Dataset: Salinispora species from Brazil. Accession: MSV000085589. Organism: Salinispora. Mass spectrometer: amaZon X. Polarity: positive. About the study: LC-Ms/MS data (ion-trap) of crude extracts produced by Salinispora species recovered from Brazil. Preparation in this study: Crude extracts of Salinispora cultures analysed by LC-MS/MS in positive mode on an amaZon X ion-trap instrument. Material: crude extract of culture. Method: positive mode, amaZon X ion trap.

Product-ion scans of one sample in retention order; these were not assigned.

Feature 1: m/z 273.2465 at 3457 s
254.303;999

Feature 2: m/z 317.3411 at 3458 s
273.117;999
249.117;894

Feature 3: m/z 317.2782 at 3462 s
271.304;999
255.117;905
244.242;900

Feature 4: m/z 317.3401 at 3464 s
261.117;999

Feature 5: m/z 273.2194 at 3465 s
228.930;999

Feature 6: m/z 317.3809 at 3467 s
271.023;999
256.367;918

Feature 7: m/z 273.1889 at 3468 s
226.897;999

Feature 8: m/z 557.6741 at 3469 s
553.335;999
554.387;639
329.150;289
504.211;282
432.149;274
511.930;258
367.086;229
213.117;225
553.821;211
514.340;210
371.178;207
488.210;167
513.461;148
555.430;119
249.055;113
420.867;112
352.898;75
305.211;66

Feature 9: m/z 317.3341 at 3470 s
261.179;999

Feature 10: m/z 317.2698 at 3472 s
272.960;999
256.242;983
299.804;874
272.053;380

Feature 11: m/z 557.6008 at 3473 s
553.402;999
553.871;653
554.375;323
371.186;98
305.079;69
513.390;49
522.214;44

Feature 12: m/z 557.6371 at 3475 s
553.888;999
553.400;956
554.394;405
539.465;101
554.743;87
420.742;82
372.077;81
440.242;71
311.275;62
513.473;60
555.336;58
512.369;52
515.274;52
495.361;44
469.365;41
